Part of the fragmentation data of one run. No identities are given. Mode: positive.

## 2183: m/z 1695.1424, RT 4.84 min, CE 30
86.0965 [118]  99.9813 [10]  102.7228 [10]  124.9995 [57]  182.9982 [11]  184.0734 [1000]  185.0763 [56]  224.4791 [11]  304.2073 [56]  535.3704 [12]  782.5636 [59]  783.5661 [54]  809.5804 [20]  1539.4454 [14]

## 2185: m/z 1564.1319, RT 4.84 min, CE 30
71.0731 [13]  86.0965 [118]  104.1071 [12]  124.9999 [64]  184.0733 [1000]  198.0887 [13]  782.5690 [185]  1564.1331 [37]

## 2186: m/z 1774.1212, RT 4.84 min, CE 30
71.0856 [127]  79.0543 [119]  81.0700 [205]  83.0857 [80]  85.1011 [119]  91.0543 [227]  93.0698 [91]  95.0856 [258]  97.1012 [79]  105.0701 [111]  107.0854 [49]  109.1013 [104]  111.1166 [41]  117.0701 [53]  119.0855 [130]  121.1011 [52]  123.1168 [59]  131.0854 [54]  133.1013 [93]  145.1010 [32]  147.1165 [39]  203.1796 [68]  304.1958 [39]  341.3049 [568]  342.3080 [169]  395.3150 [36]  627.5345 [1000]  628.5378 [791]

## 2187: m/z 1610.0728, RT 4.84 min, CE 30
71.8301 [80]  81.0696 [138]  91.0543 [142]  93.0701 [124]  100.9560 [85]  107.0859 [120]  145.1024 [115]  184.0744 [111]  207.2761 [88]  304.1876 [197]  304.2276 [292]  341.3058 [87]  359.2572 [1000]  360.2631 [416]  364.2616 [516]  551.5009 [344]  584.8032 [93]  627.5357 [411]

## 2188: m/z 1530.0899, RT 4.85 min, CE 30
86.0965 [94]  125.0003 [41]  127.5869 [11]  131.5973 [11]  184.0734 [1000]  195.6970 [11]  304.2113 [58]  330.9832 [11]  782.5702 [202]

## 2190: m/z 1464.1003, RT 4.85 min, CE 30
86.0965 [93]  104.1071 [13]  124.9999 [45]  184.0734 [1000]  198.0894 [17]  732.5541 [200]  1464.1008 [74]

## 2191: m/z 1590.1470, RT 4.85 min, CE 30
71.0731 [13]  86.0964 [120]  98.9842 [11]  104.1070 [15]  124.9999 [63]  184.0733 [1000]  185.0768 [57]  198.0886 [14]  782.5694 [54]  783.5720 [48]  808.5856 [50]  809.5872 [53]

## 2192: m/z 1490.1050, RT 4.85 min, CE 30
86.0965 [88]  124.9999 [54]  184.0734 [1000]  185.0768 [35]  186.0776 [12]  198.0895 [15]  304.2118 [21]  732.5542 [77]  758.5702 [77]  1490.1205 [71]

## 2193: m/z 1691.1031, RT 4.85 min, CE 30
77.9590 [24]  86.0963 [192]  89.3910 [29]  90.9812 [23]  91.0542 [32]  92.3734 [23]  98.3062 [23]  133.6067 [23]  146.9817 [382]  226.4128 [22]  278.6670 [21]  304.2207 [103]  621.3776 [35]  621.4869 [594]  710.8234 [33]  745.4811 [380]  752.6245 [28]  804.5519 [1000]  877.1074 [24]  1637.4885 [27]

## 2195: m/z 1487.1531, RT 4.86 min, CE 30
86.0965 [96]  104.1070 [23]  124.9998 [48]  184.0734 [1000]  304.2107 [23]  705.5914 [59]  782.5693 [115]  965.6308 [13]  1487.1548 [35]

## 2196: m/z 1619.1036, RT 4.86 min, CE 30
86.0964 [119]  117.5322 [12]  120.9160 [16]  124.3532 [12]  124.9997 [50]  169.0159 [11]  184.0734 [1000]  185.0770 [46]  186.0781 [16]  199.8657 [14]  304.2121 [73]  689.4766 [13]  713.6103 [16]  725.5485 [14]  732.5464 [83]  782.5721 [15]  806.5493 [16]  1127.0157 [13]

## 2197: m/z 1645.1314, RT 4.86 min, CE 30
79.8089 [33]  86.0968 [33]  135.0843 [31]  154.0141 [30]  184.0733 [1000]  185.0768 [38]  189.6501 [31]  206.4770 [29]  304.2276 [99]  311.0107 [33]

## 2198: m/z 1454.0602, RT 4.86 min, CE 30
86.0965 [61]  124.9998 [40]  127.0329 [10]  170.8402 [11]  184.0734 [1000]  185.0768 [61]  303.6870 [10]  304.2032 [55]  413.7043 [10]  710.7454 [14]  732.5562 [148]  733.5578 [127]  886.0453 [12]  1046.4896 [12]

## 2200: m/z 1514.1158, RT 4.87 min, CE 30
71.0731 [11]  86.0965 [100]  104.1070 [13]  124.9998 [51]  184.0733 [1000]  198.0894 [16]  732.5537 [136]  782.5694 [137]  1514.1158 [70]

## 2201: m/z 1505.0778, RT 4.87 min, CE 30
86.0964 [89]  124.9999 [49]  184.0734 [1000]  185.0768 [58]  304.1959 [18]  782.5693 [111]  783.5712 [78]

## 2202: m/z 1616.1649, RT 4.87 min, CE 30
71.0730 [13]  86.0965 [135]  98.9840 [12]  104.1069 [16]  125.0000 [67]  184.0734 [1000]  198.0891 [15]  304.2009 [15]  621.4861 [10]  782.5708 [13]  804.5519 [16]  808.5850 [158]  834.5953 [15]  1616.1613 [44]

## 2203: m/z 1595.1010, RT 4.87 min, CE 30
86.0966 [98]  124.9997 [43]  184.0734 [1000]  185.0769 [101]  186.0782 [40]  304.2052 [39]  732.5527 [17]  782.5704 [78]  783.5711 [89]  785.5790 [10]

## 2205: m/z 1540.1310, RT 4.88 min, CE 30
71.0731 [11]  86.0965 [108]  98.9841 [11]  104.1070 [15]  124.9998 [55]  184.0733 [1000]  198.0889 [17]  732.5541 [43]  758.5695 [84]  782.5692 [87]  808.5847 [48]  1540.1288 [63]

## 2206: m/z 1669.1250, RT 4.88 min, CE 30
81.3519 [16]  86.0965 [107]  112.2569 [12]  125.0000 [51]  146.9814 [49]  180.3066 [11]  184.0734 [1000]  225.6455 [12]  304.1977 [53]  622.4875 [14]  712.1597 [15]  746.4783 [15]  782.5702 [222]  804.5616 [15]  1360.4115 [15]

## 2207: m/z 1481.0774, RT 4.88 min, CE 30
86.0965 [82]  124.9998 [37]  184.0734 [1000]  185.0768 [49]  304.1879 [21]  304.2271 [14]  712.6746 [12]  732.5515 [80]  733.5533 [42]  758.5720 [73]  759.5670 [54]

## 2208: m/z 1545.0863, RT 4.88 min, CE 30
86.0965 [95]  87.0999 [11]  124.9998 [46]  184.0734 [1000]  185.0768 [132]  186.0780 [67]  304.2198 [38]  732.5495 [31]  733.5606 [31]  735.5563 [10]  761.5881 [11]  782.5649 [16]  783.5692 [37]

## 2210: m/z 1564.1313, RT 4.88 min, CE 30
86.0964 [107]  104.1070 [17]  125.0000 [63]  184.0734 [1000]  198.0892 [15]  304.2243 [18]  782.5687 [187]  1564.1311 [52]

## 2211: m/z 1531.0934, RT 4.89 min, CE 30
86.0966 [87]  125.0001 [37]  184.0734 [1000]  185.0774 [39]  304.1855 [13]  304.2233 [33]  781.5541 [13]  782.5710 [105]  783.5739 [53]  808.5823 [40]  809.5883 [55]

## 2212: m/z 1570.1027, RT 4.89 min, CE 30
86.0965 [108]  98.9842 [11]  104.1069 [13]  124.9999 [58]  184.0735 [1000]  185.0770 [127]  186.0778 [71]  304.1985 [16]  732.5476 [12]  758.5701 [62]  759.5720 [11]  760.5725 [18]  761.5704 [18]  808.5827 [13]  809.5827 [14]  810.5854 [17]  811.5950 [19]

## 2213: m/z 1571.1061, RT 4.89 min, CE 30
86.0964 [108]  87.0998 [10]  124.9999 [53]  184.0734 [1000]  185.0769 [115]  186.0779 [44]  304.2208 [23]  758.5696 [46]  759.5768 [51]

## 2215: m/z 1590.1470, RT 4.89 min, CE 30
86.0965 [109]  104.1070 [16]  124.9999 [50]  184.0734 [1000]  198.0887 [16]  782.5690 [120]  808.5850 [110]  1590.1387 [52]

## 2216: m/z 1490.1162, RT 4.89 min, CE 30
71.0730 [10]  86.0965 [97]  104.1070 [15]  124.9999 [53]  184.0733 [1000]  198.0888 [14]  732.5542 [108]  758.5690 [119]  1490.1151 [72]

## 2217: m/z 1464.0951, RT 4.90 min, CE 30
86.0965 [102]  104.1069 [13]  124.9998 [55]  184.0733 [1000]  198.0890 [14]  304.2185 [16]  732.5536 [178]  746.5671 [11]  758.5670 [13]  1464.1049 [77]

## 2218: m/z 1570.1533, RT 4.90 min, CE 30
71.0731 [12]  86.0965 [110]  87.0996 [14]  104.1069 [10]  124.9999 [49]  184.0735 [1000]  185.0768 [130]  186.0781 [72]  758.5692 [69]  759.5789 [15]  760.5778 [25]  761.5787 [17]  808.5818 [10]  809.5844 [16]  810.5908 [26]  811.5998 [19]  1570.1661 [40]

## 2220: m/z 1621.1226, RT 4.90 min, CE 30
86.0965 [107]  124.9994 [39]  184.0733 [1000]  185.0761 [33]  304.2237 [35]  712.7627 [11]  758.5682 [91]  808.5800 [37]  809.5794 [16]

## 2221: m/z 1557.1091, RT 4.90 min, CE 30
86.0965 [102]  124.9998 [44]  184.0734 [1000]  185.0770 [36]  304.1917 [41]  304.2342 [18]  808.5828 [135]  809.5879 [57]

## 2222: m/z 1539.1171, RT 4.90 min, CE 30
71.0732 [58]  81.0699 [70]  85.1011 [17]  86.0965 [466]  86.7247 [23]  86.8361 [19]  87.0999 [25]  95.0858 [69]  109.1013 [29]  123.1168 [23]  146.9818 [1000]  147.9853 [18]  184.0736 [140]  198.0890 [86]  304.1968 [67]  441.2381 [16]  465.2382 [32]  575.5023 [164]  576.5046 [101]  597.4853 [493]  598.4886 [322]  721.4797 [276]  722.4802 [237]  772.5832 [22]  773.5827 [21]  780.5511 [916]  781.5547 [890]  1539.1272 [197]

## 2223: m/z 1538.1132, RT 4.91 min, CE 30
71.0729 [27]  81.0698 [42]  86.0964 [225]  86.7242 [35]  86.7306 [14]  95.0854 [27]  146.9817 [487]  184.0736 [50]  198.0893 [41]  304.1852 [10]  304.2210 [31]  465.2358 [15]  575.5042 [111]  597.4850 [414]  721.4773 [244]  772.5801 [36]  780.3846 [17]  780.5513 [1000]  780.6929 [15]  781.5481 [10]  1538.1105 [109]

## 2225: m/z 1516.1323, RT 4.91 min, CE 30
86.0964 [88]  104.1071 [13]  124.9998 [46]  184.0733 [1000]  198.0891 [14]  758.5690 [148]  1516.1318 [41]

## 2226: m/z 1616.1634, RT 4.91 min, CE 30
71.0729 [11]  86.0965 [118]  98.9841 [11]  124.9999 [66]  184.0734 [1000]  185.0769 [54]  198.0896 [14]  304.1983 [10]  808.5844 [119]  809.5878 [125]

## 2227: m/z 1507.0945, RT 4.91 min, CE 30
86.0965 [86]  125.0000 [43]  184.0734 [1000]  185.0772 [37]  304.2143 [15]  758.5695 [120]  759.5723 [71]

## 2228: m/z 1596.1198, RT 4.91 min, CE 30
86.0964 [75]  124.9999 [39]  184.0734 [1000]  304.2167 [14]  758.5695 [235]

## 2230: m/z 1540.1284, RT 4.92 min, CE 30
71.0730 [13]  86.0965 [117]  104.1069 [13]  124.9999 [57]  146.9816 [25]  184.0734 [1000]  198.0893 [16]  732.5582 [17]  758.5693 [119]  780.5526 [18]  781.5545 [28]  782.5679 [133]  808.5827 [18]  1540.1311 [72]

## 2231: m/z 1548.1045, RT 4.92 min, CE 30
86.0964 [101]  125.0002 [59]  184.0734 [1000]  185.0768 [15]  304.2284 [22]  758.5665 [148]  759.5845 [18]  790.5693 [14]  1548.1025 [10]

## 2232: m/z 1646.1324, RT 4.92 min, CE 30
73.7553 [15]  79.0729 [16]  86.0968 [68]  125.0000 [22]  144.1906 [16]  155.8740 [15]  158.5175 [16]  178.2370 [16]  184.0734 [1000]  260.9561 [16]  304.2204 [87]  619.5203 [16]  712.0471 [26]  758.5693 [20]  759.5709 [23]  808.5862 [108]

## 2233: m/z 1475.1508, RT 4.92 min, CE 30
86.0964 [92]  104.1067 [15]  125.0001 [41]  184.0734 [1000]  304.2070 [17]  717.5909 [54]  758.5717 [84]  941.6343 [15]  1475.1503 [38]

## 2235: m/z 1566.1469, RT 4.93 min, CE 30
71.0731 [12]  86.0965 [110]  98.9843 [11]  104.1070 [14]  124.9999 [63]  184.0733 [1000]  185.0767 [61]  198.0891 [14]  758.5693 [54]  759.5724 [47]  808.5848 [50]  809.5880 [54]

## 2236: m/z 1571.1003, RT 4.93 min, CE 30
86.0965 [95]  104.1069 [19]  125.0001 [47]  184.0734 [1000]  185.0768 [112]  186.0777 [48]  304.2021 [27]  758.5689 [96]  759.5726 [90]

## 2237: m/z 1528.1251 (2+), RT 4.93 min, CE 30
86.0965 [410]  104.1070 [27]  109.1006 [27]  125.0000 [36]  146.9819 [178]  184.0735 [1000]  185.0769 [40]  198.0890 [184]  304.2152 [94]  326.0964 [23]  478.3292 [131]  502.3280 [278]  503.3335 [43]  575.5019 [45]  597.4855 [164]  598.4964 [27]  721.4729 [124]  758.5682 [111]  759.5652 [37]  772.5835 [29]  780.5522 [403]  781.5446 [110]  1148.8281 [45]  1149.3258 [47]  1516.1146 [24]  1517.1088 [40]  1528.1047 [291]  1539.1045 [34]

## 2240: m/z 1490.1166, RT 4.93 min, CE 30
86.0965 [100]  104.1071 [13]  124.9998 [51]  184.0733 [1000]  198.0888 [12]  732.5535 [119]  758.5692 [122]  1490.1149 [85]

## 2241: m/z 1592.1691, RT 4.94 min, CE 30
71.0731 [11]  86.0964 [115]  98.9842 [11]  104.1068 [15]  124.9999 [62]  184.0734 [1000]  185.0768 [57]  198.0887 [17]  304.1952 [13]  758.5673 [52]  759.5751 [39]  834.6021 [45]  835.6057 [47]

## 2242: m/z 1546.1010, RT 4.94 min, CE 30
71.0729 [10]  86.0964 [107]  124.9998 [37]  184.0734 [1000]  185.0762 [25]  304.2155 [32]  758.5688 [151]  1546.1226 [11]

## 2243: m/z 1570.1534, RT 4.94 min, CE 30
71.0729 [13]  86.0964 [114]  87.0995 [12]  98.9843 [12]  104.1068 [14]  124.9999 [48]  184.0733 [1000]  185.0769 [116]  186.0779 [66]  198.0889 [12]  758.5686 [104]  759.5732 [27]  760.5781 [33]  761.5829 [21]  808.5818 [12]  809.5886 [25]  810.5912 [35]  811.5988 [21]  1570.1644 [45]

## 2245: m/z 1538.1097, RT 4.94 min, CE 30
71.0730 [28]  81.0701 [32]  83.0854 [16]  86.0964 [210]  86.7240 [34]  86.7307 [16]  95.0856 [30]  109.1010 [14]  146.9817 [406]  184.0737 [36]  195.1286 [13]  198.0894 [34]  304.1932 [21]  465.2405 [19]  575.5031 [124]  597.4849 [388]  721.4775 [255]  772.5811 [30]  780.5511 [1000]  1538.1106 [135]

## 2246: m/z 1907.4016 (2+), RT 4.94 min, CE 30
71.0727 [14]  86.0964 [151]  124.9999 [35]  146.9816 [129]  184.0733 [1000]  185.0763 [58]  198.0889 [58]  304.2012 [45]  478.3316 [12]  575.5012 [19]  597.4874 [95]  598.4847 [51]  712.8983 [12]  721.4836 [77]  722.4690 [47]  758.5714 [132]  759.5693 [56]  772.5824 [12]  773.5840 [12]  780.5496 [135]  781.5527 [92]  782.5525 [19]  1516.1444 [58]  1517.1300 [98]  1518.1277 [35]  1538.0972 [53]  1539.1222 [60]  1540.0986 [31]

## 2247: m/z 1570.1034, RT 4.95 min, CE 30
86.0965 [105]  104.1070 [17]  125.0000 [56]  184.0734 [1000]  185.0770 [113]  186.0776 [56]  304.2034 [23]  758.5699 [111]  759.5675 [21]  760.5742 [28]  761.5784 [10]  809.5860 [15]  810.5927 [28]  811.5914 [17]

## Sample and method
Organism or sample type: Homo sapiens
MS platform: Thermo Q Exactive HF hybrid Orbitrap
Sample: treatment: fatty acid supplementation; mass range: highmz; genotype: HADHA knockout; time: 6 days; material: iPSC-derived cardiomyocytes; method: reversed phase C18, positive mode
Dataset: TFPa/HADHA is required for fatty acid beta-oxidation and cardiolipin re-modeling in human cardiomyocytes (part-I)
